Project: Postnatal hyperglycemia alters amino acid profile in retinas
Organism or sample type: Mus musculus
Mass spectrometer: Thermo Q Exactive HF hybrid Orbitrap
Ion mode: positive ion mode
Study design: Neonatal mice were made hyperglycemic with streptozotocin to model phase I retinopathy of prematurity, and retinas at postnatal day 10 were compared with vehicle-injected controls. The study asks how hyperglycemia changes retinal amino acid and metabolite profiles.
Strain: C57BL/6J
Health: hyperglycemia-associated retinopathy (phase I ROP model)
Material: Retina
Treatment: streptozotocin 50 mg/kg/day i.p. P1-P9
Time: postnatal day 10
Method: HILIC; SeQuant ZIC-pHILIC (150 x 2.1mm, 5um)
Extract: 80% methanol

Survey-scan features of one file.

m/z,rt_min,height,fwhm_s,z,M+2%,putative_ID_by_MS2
154.0721,6.93,1.2e6,20,-,-,
162.0759,6.93,6.0e5,25,-,-,
137.0455,6.95,3.4e8,22,1,-,
295.0656,6.95,1.5e7,20,1,-,
175.0014,6.95,1.4e6,29,1,-,
178.0720,6.95,1.3e6,19,1,-,
273.0836,6.97,7.9e6,16,1,1,C10H9N8O2+
138.0427,6.97,5.0e6,20,1,-,
110.0352,7.00,5.7e5,19,-,-,
137.0750,7.02,2.8e6,16,1,-,
182.1033,7.04,1.6e6,22,1,-,
137.0149,7.04,7.7e5,7,-,-,
364.1357,7.08,8.7e5,13,1,-,
240.1086,7.08,7.6e5,24,1,-,
181.0093,7.08,6.4e5,15,1,-,
112.0508,7.10,4.7e6,16,1,-,
228.0974,7.10,2.2e6,15,1,-,C9H14N3O4+
104.0710,7.16,8.9e5,18,-,-,
268.1399,7.18,1.2e6,14,-,-,C11H18N5O3+
262.1644,7.22,5.6e6,19,1,1,CAR 5:0;O; C12H23NO5 [M+H]+
121.0721,7.38,3.0e7,17,1,-,
102.0665,7.38,5.4e6,19,-,-,
133.1052,7.38,2.5e6,19,1,-,
122.0754,7.38,5.6e5,15,-,-,
219.0971,7.43,5.7e5,19,-,-,
198.0870,7.46,6.1e5,19,1,-,
138.0427,7.46,6.0e5,7,-,-,
204.0687,7.51,2.8e6,11,-,-,
204.0711,7.53,3.6e6,8,-,-,
203.9632,7.53,5.8e5,13,-,-,
190.0821,7.53,5.3e5,9,-,-,
204.1765,7.58,3.9e6,9,1,-,
204.1226,7.61,5.7e8,17,1,1,Acetylcarnitine; C9H17NO4 [M+H]+
130.0499,7.61,9.3e6,14,1,-,
85.0290,7.61,3.8e6,17,-,-,
537.1685,7.63,1.2e7,18,1,3,C20H25N8O10+
430.1564,7.63,7.3e6,13,1,2,
204.1749,7.63,4.7e6,15,1,-,
138.0427,7.63,2.6e6,16,1,-,
141.0657,7.63,2.5e6,13,1,-,
116.0709,7.63,2.4e6,13,1,-,
145.0494,7.63,1.6e6,14,1,-,
270.0848,7.63,1.4e6,17,-,-,
205.1202,7.63,1.4e6,21,1,-,
144.1018,7.63,7.8e5,30,-,-,
171.0761,7.63,5.5e5,17,-,-,
137.0456,7.65,2.1e8,19,1,-,
269.0873,7.65,1.4e8,17,1,1,
162.0758,7.65,7.9e7,15,1,1,
84.0450,7.65,3.1e6,13,1,-,
178.0721,7.65,7.4e5,16,-,-,
110.0352,7.65,6.7e5,19,-,-,
118.1094,7.68,1.7e6,6,-,-,
204.1758,7.70,3.7e6,6,-,-,
137.0171,7.70,2.0e6,6,-,-,
269.1687,7.70,8.0e5,16,-,-,
162.0391,7.70,6.3e5,10,-,-,
314.1452,7.73,1.6e6,21,1,-,
269.0087,7.73,9.0e5,10,-,-,
118.0630,7.75,5.2e6,6,-,-,
118.1091,7.75,3.6e6,9,-,-,
400.1822,7.75,2.4e6,16,1,-,
118.1560,7.75,6.6e5,18,-,-,
321.2014,7.75,5.9e5,10,-,-,
407.1994,7.77,8.7e5,14,1,-,
559.1506,7.80,6.0e6,20,1,4,C20H24N8NaO10+
204.0716,7.80,6.2e5,9,-,-,
132.1018,7.82,3.9e7,18,1,-,
92.1107,7.82,3.6e6,16,-,-,
332.0958,7.82,5.6e5,19,-,-,
118.0863,7.85,6.0e8,19,1,-,
88.0762,7.85,1.4e7,16,1,-,
139.1188,7.85,1.4e7,18,-,-,
86.0970,7.85,9.0e6,16,1,2,
119.0834,7.85,1.6e6,18,1,-,
291.0693,7.87,9.6e6,18,1,-,
189.0866,7.87,6.8e6,16,1,-,Aceglutamide; C7H12N2O4 [M+H]+
235.1647,7.87,2.5e6,13,1,-,
307.0433,7.87,9.6e5,21,1,10,
257.1466,7.89,5.2e5,12,-,-,
118.0634,7.92,5.3e6,12,1,-,
473.1777,7.94,1.7e6,17,1,5,
248.1488,7.97,1.8e7,18,1,1,
118.0638,7.97,3.3e6,9,1,-,
150.0904,7.99,6.4e5,14,-,-,
164.0915,8.02,9.1e5,14,1,-,
150.0916,8.04,1.0e6,13,1,4,
249.0606,8.04,6.0e5,25,-,-,
150.0581,8.08,1.1e8,16,1,5,Methionine; C5H11NO2S [M+H]+
139.0500,8.08,1.9e7,16,1,-,
133.0317,8.08,1.6e7,16,1,3,
104.0532,8.08,4.4e6,16,1,2,
227.0787,8.08,4.0e6,18,-,-,
159.0915,8.08,1.1e6,17,1,10,
151.0577,8.08,5.9e5,16,-,-,
205.0968,8.10,7.7e7,17,1,-,
188.0703,8.10,3.3e7,17,1,-,
156.0718,8.10,2.5e7,16,1,3,
146.0600,8.10,1.6e6,15,1,50,C9H8NO+
155.0686,8.10,8.9e5,12,-,-,
102.0554,8.10,8.7e5,16,-,-,
109.0637,8.10,8.1e5,16,-,-,
132.0809,8.10,5.7e5,17,-,-,
150.0245,8.12,9.4e5,5,1,5,
118.0655,8.12,5.7e5,7,1,-,
409.1866,8.14,2.7e6,14,1,2,C22H25N4O4+
147.0764,8.14,7.4e5,15,1,-,
144.0807,8.16,7.6e5,17,1,-,
129.0659,8.16,6.7e5,16,-,-,
205.1503,8.16,6.3e5,15,-,-,
187.0364,8.20,6.5e5,12,-,-,
174.1487,8.25,6.2e5,24,-,-,
157.0606,8.30,9.5e6,14,1,1,
138.0548,8.30,4.6e6,20,1,-,
148.0968,8.30,8.4e5,14,1,-,
111.0557,8.32,5.3e5,14,-,-,
204.1229,8.34,6.2e6,5,1,-,
245.1604,8.34,5.2e6,18,1,-,
166.0862,8.34,6.1e5,16,1,-,
509.1601,8.37,1.2e6,14,1,3,
244.0925,8.39,1.9e7,18,1,1,
112.0508,8.39,1.4e7,18,1,-,
487.1780,8.39,6.2e6,14,1,3,
266.0742,8.39,5.4e6,17,1,1,
136.0427,8.44,7.0e5,13,-,-,
187.1075,8.46,2.1e6,17,1,-,
119.0163,8.46,1.8e6,14,1,3,
417.1237,8.49,9.8e5,11,1,-,
146.9803,8.49,9.0e5,52,-,-,
395.1417,8.51,3.0e6,12,1,1,
132.1019,8.51,2.1e6,19,1,-,
204.1340,8.51,7.4e5,17,1,-,
144.9821,8.53,2.2e6,56,-,-,
190.0123,8.58,7.8e5,26,-,-,
175.0711,8.62,7.8e5,15,1,3,
127.0502,8.64,1.2e7,14,1,-,
174.0384,8.64,1.1e7,24,1,-,
81.0454,8.64,6.0e5,13,-,-,
152.0564,8.66,7.6e7,21,1,-,
325.0875,8.66,4.1e6,19,1,-,
303.1056,8.66,2.1e6,14,1,-,C10H11N10O2+
627.1870,8.66,2.1e6,12,1,3,
153.0536,8.66,1.3e6,19,1,-,
197.1142,8.66,5.8e5,17,1,-,
104.0710,8.73,2.6e7,16,1,-,
281.1352,8.75,6.6e5,12,1,-,
152.0223,8.75,6.2e5,8,-,-,
229.1179,8.82,6.7e5,25,1,-,
269.1351,8.82,6.4e5,10,1,-,
457.1299,8.84,9.3e5,10,1,-,
130.0862,8.87,2.0e7,15,1,-,
166.0721,8.87,1.3e6,14,1,-,
84.0814,8.87,1.1e6,15,1,-,
118.1093,8.89,6.6e5,9,1,-,
212.0947,8.94,1.1e7,88,1,3,
306.0803,8.94,7.1e6,30,1,1,
170.0921,8.94,7.1e6,15,1,-,
70.0658,8.94,7.6e5,4,-,-,
322.0543,8.94,6.6e5,30,1,-,
124.0872,8.94,5.8e5,20,1,-,
118.0863,8.96,7.1e7,14,1,-,
124.1001,8.96,1.4e7,13,-,-,
72.0814,8.96,9.7e6,14,1,-,
77.0919,8.96,1.7e6,13,-,-,
284.0983,9.01,3.8e7,17,1,1,
589.1726,9.01,1.6e6,23,1,4,
567.1904,9.01,1.1e6,15,1,-,C20H27N10O10+
116.0931,9.05,3.3e6,7,-,-,
115.0506,9.05,2.6e6,12,-,-,
133.0607,9.08,7.6e6,14,1,-,
116.0478,9.08,4.3e6,5,-,-,
90.0555,9.08,7.4e5,14,-,-,
116.0937,9.12,4.6e6,7,1,-,
248.1236,9.12,5.6e5,13,-,-,
399.1618,9.15,1.3e6,16,1,-,
116.1384,9.17,1.1e6,9,-,-,
116.0249,9.17,5.3e5,7,-,-,
121.0812,9.20,1.4e6,18,-,-,
116.0706,9.22,6.2e8,21,1,-,
70.0658,9.22,2.0e7,15,1,-,
231.1335,9.22,3.6e6,14,1,-,C10H19N2O4+
117.0678,9.22,1.9e6,18,1,-,
203.1386,9.22,1.2e6,17,1,-,
327.1578,9.22,6.3e5,27,1,-,
122.0844,9.24,4.7e7,19,-,-,
116.0930,9.24,7.2e6,14,1,-,
116.0488,9.24,3.9e6,7,1,-,
116.1387,9.24,1.2e6,6,-,-,
75.0762,9.24,9.3e5,17,-,-,
138.0524,9.24,7.8e5,11,-,-,
157.0969,9.27,1.2e6,21,1,-,
241.1541,9.29,5.4e6,16,1,-,
160.0965,9.29,1.0e6,17,1,-,
116.0481,9.31,6.8e6,9,-,-,
116.0938,9.38,2.9e6,5,-,-,
189.1229,9.38,1.0e6,16,1,-,
182.0364,9.40,1.6e6,16,-,-,
234.0766,9.40,1.3e6,45,-,-,
170.0921,9.43,6.4e6,13,1,-,
231.1699,9.43,1.3e6,15,1,-,
145.0994,9.43,5.7e5,8,-,-,
182.0809,9.46,1.9e8,15,1,-,
226.0446,9.46,9.4e5,24,-,-,
118.0652,9.46,8.6e5,14,1,-,
165.0543,9.48,2.3e7,15,1,-,
136.0755,9.48,2.1e7,15,1,-,
192.1080,9.48,9.5e6,13,-,-,
123.0441,9.48,7.2e6,14,1,-,
119.0493,9.48,3.5e6,14,1,-,
147.0439,9.48,3.1e6,12,1,-,
91.0548,9.48,2.2e6,15,1,-,
95.0496,9.48,1.2e6,12,1,-,
198.0886,9.51,4.2e6,11,1,-,
182.1255,9.51,1.6e6,10,1,-,
363.1543,9.51,9.8e5,12,1,-,C18H23N2O6+
194.0445,9.51,8.3e5,9,1,-,
174.0846,9.51,7.4e5,13,-,-,
145.0995,9.51,6.7e5,7,-,-,
223.1073,9.51,5.9e5,12,-,-,
212.0947,9.53,1.1e7,16,-,-,
229.1543,9.53,4.5e6,14,1,-,C11H21N2O3+
204.0628,9.53,1.5e6,18,1,-,C9H11NNaO3+
182.1269,9.53,8.8e5,10,1,-,
173.0919,9.56,3.1e6,12,1,-,C7H13N2O3+
146.0811,9.58,9.8e6,13,1,-,
134.0812,9.60,1.6e6,13,1,-,
230.0631,9.60,7.8e5,14,-,-,
244.1287,9.60,7.0e5,14,1,-,
162.1487,9.63,3.8e6,7,-,-,
162.0745,9.68,7.5e6,10,1,-,
282.1191,9.68,3.7e6,26,1,-,
102.0917,9.70,1.4e6,15,-,-,
161.9992,9.70,1.2e6,8,-,-,
163.1097,9.72,2.2e6,15,1,16,
103.0394,9.72,9.1e5,15,-,-,
162.0380,9.72,7.7e5,18,-,-,
233.0627,9.72,5.7e5,15,-,-,
162.1120,9.75,8.4e8,17,1,1,
152.0567,9.75,7.1e5,4,-,-,
160.1332,9.77,1.2e8,16,1,-,
146.1174,9.79,7.2e7,15,1,-,
162.0746,9.81,4.9e6,9,1,-,
160.1704,9.81,1.0e6,11,1,-,
160.0972,9.81,8.7e5,19,1,-,
247.0572,9.83,1.1e6,12,-,-,
146.0850,9.83,6.1e5,15,-,-,
259.0921,9.88,2.8e6,13,1,-,
203.1022,9.88,5.4e5,15,-,-,
385.1283,9.90,7.2e6,14,1,3,
144.9821,9.90,1.4e6,19,1,44,
262.1281,9.92,5.8e5,11,1,-,
203.0523,9.95,4.0e6,21,-,-,
166.0530,9.95,1.7e6,12,1,-,
322.1063,9.95,1.0e6,12,1,-,
129.0660,9.95,6.3e5,12,1,-,
172.0668,9.97,5.6e5,11,-,-,
74.0971,9.99,1.1e6,69,-,-,
219.0973,10.02,1.1e6,11,1,-,C8H15N2O5+
105.0743,10.07,5.3e5,14,-,-,
212.0947,10.16,7.2e6,52,-,-,
406.1316,10.16,1.2e6,18,1,2,
274.0916,10.18,5.5e5,13,1,-,
162.1122,10.23,2.1e7,6,1,-,
118.0864,10.23,7.7e6,14,1,-,
160.1331,10.23,2.8e6,6,1,-,
137.0457,10.23,1.1e6,6,1,-,
100.0762,10.23,9.4e5,15,1,-,
132.0655,10.23,8.9e5,12,1,-,
152.0565,10.23,5.1e5,6,-,-,
159.0512,10.25,7.8e5,12,1,-,
102.0554,10.28,5.3e5,12,1,-,
148.0603,10.30,1.7e6,11,1,-,
290.1341,10.30,6.1e5,18,1,-,
183.0862,10.30,5.6e5,14,1,-,
310.1127,10.32,5.5e5,14,1,29,
205.0680,10.34,5.1e6,19,1,1,
90.0555,10.38,2.0e7,15,1,-,
91.0588,10.38,7.2e5,14,1,-,
176.1279,10.41,1.7e6,14,1,-,
105.0743,10.48,1.2e6,14,1,-,
104.0709,10.50,2.7e7,16,1,-,
86.0606,10.50,1.1e6,14,1,-,
241.1291,10.53,1.4e6,16,1,-,Anserine; C10H16N4O3 [M+H]+
213.0980,10.53,7.5e5,36,-,-,
174.0871,10.55,1.5e7,18,1,-,
263.0732,10.55,1.9e6,18,1,-,
229.1180,10.55,1.3e6,55,-,-,
114.0552,10.55,6.7e5,16,1,-,
191.1023,10.60,4.1e6,13,1,1,
144.9820,10.62,1.6e6,25,-,-,
113.1076,10.62,7.0e5,19,-,-,
228.0975,10.62,6.0e5,14,1,-,
146.9801,10.62,5.8e5,23,-,-,
309.1286,10.65,3.5e6,14,1,1,C11H21N2O8+
284.0793,10.65,1.7e6,15,1,4,C9H18NO7S+
348.0697,10.70,1.8e7,13,1,1,
231.1447,10.70,1.4e6,13,1,-,
120.0657,10.72,2.4e7,13,1,-,C4H10NO3+
132.0498,10.72,4.6e6,12,-,-,
102.0553,10.72,2.2e6,12,-,-,
125.0761,10.72,1.4e6,15,-,-,
74.0607,10.72,1.0e6,12,-,-,
370.0518,10.72,8.5e5,15,-,-,adenosine 5'-monophosphate; C10H14N5O7P [M+Na]+
87.0446,10.72,5.5e5,18,-,-,
156.0765,10.75,1.4e7,12,1,-,
110.0716,10.75,1.0e6,12,-,-,
258.1096,10.78,7.1e7,18,1,1,
132.1036,10.78,1.4e7,10,-,-,
280.0916,10.78,9.4e5,15,-,-,C8H20NO6P [M+Na]+
146.1173,10.80,1.8e7,21,1,-,
132.0477,10.80,3.4e6,12,-,-,
131.9705,10.83,7.1e5,15,-,-,
132.0977,10.83,6.4e5,30,-,-,
479.1393,10.83,6.1e5,12,-,-,
389.1790,10.85,5.5e6,14,-,-,
133.0519,10.85,1.1e6,19,-,-,
132.0574,10.85,9.2e5,23,-,-,
132.1587,10.87,2.0e6,15,-,-,
134.0830,10.90,1.4e6,28,-,-,
132.2600,10.90,7.0e5,25,-,-,
131.8928,10.90,6.4e5,18,-,-,
390.1822,10.92,7.6e5,14,-,-,
132.0541,10.92,6.8e5,22,-,-,
132.0491,10.95,2.5e7,15,-,-,
132.1031,10.95,1.5e7,10,1,-,
131.6576,10.95,8.2e5,23,-,-,
131.6600,10.95,5.5e5,17,-,-,
133.0737,10.97,2.5e7,28,1,-,
131.9935,10.97,3.0e6,20,-,-,
525.2844,10.97,2.5e6,10,1,-,
132.0211,10.97,1.9e6,13,-,-,
132.4970,10.97,8.0e5,16,-,-,
131.9715,10.97,5.1e5,20,-,-,
132.0765,11.00,2.3e9,28,1,-,
263.1456,11.00,9.3e7,16,1,1,
114.0664,11.00,6.6e6,26,1,-,
264.1429,11.00,1.7e6,13,1,-,
154.0584,11.00,1.1e6,22,-,-,
664.1163,11.00,6.9e5,18,-,-,
87.0792,11.00,6.0e5,16,-,-,
132.0522,11.05,1.3e6,13,-,-,
133.1072,11.05,1.2e6,20,-,-,
131.9666,11.05,1.2e6,18,-,-,
132.1858,11.05,1.1e6,24,-,-,
132.0938,11.05,9.3e5,25,-,-,
132.1821,11.05,7.9e5,15,-,-,
263.2233,11.05,6.9e5,16,-,-,
132.1039,11.09,2.5e7,19,1,-,
132.4978,11.09,6.9e5,7,-,-,
332.5611,11.09,5.6e5,20,-,-,
90.0554,11.12,2.4e7,27,1,-,
190.1181,11.14,8.0e5,13,-,-,
177.0390,11.14,5.2e5,15,-,-,
132.0493,11.16,2.1e7,13,1,-,
215.0691,11.16,1.1e6,10,-,-,
217.1290,11.19,4.5e6,12,1,-,
129.0660,11.21,2.2e6,12,-,-,
126.0467,11.21,1.2e6,6,-,-,
261.1438,11.21,9.7e5,12,1,-,
147.1071,11.21,9.5e5,6,-,-,
156.0765,11.24,2.4e7,14,1,-,
230.0953,11.24,1.9e6,12,-,-,Ergothioneine; C9H16N3O2S [M]+
165.0877,11.24,1.9e6,14,-,-,
130.0763,11.24,8.3e5,6,-,-,
132.1046,11.26,3.1e6,10,-,-,
147.0437,11.26,3.0e6,6,-,-,
110.0715,11.26,1.7e6,13,-,-,
190.0705,11.26,9.7e5,12,-,-,
148.0035,11.26,9.2e5,29,-,-,
125.9967,11.29,3.0e6,16,-,-,
251.0360,11.31,5.2e7,16,1,8,
110.0272,11.31,3.5e7,17,1,3,
167.0482,11.31,1.5e7,18,-,-,
376.0505,11.31,9.2e6,15,1,11,
501.0654,11.31,5.8e6,14,1,19,
147.0435,11.31,4.6e6,6,-,-,
235.0411,11.31,4.6e6,15,1,8,
518.0922,11.31,3.6e6,14,1,13,
125.9962,11.31,3.5e6,12,-,-,
393.0771,11.31,2.4e6,15,-,-,
485.0706,11.31,2.2e6,14,1,18,
229.1178,11.31,1.5e6,17,1,-,
610.0856,11.31,1.3e6,14,1,20,
735.1000,11.31,7.1e5,14,-,-,
92.0169,11.31,6.8e5,15,-,-,
643.1072,11.31,6.6e5,12,-,-,
360.0556,11.31,5.8e5,17,-,-,
126.0219,11.35,3.2e8,20,1,4,
143.0484,11.35,1.6e7,20,1,2,
146.0924,11.35,1.5e7,15,-,-,
308.0904,11.35,1.4e7,18,1,4,
127.0253,11.35,6.2e6,20,-,-,
147.1075,11.35,4.8e6,13,-,-,
626.0805,11.35,3.5e6,14,1,19,
127.0214,11.35,2.0e6,18,-,-,
130.0227,11.35,1.9e6,9,-,-,
751.0946,11.35,7.7e5,12,1,25,
189.1229,11.35,7.3e5,16,-,-,
433.1053,11.35,5.2e5,16,-,-,
160.1076,11.38,7.5e5,16,-,-,
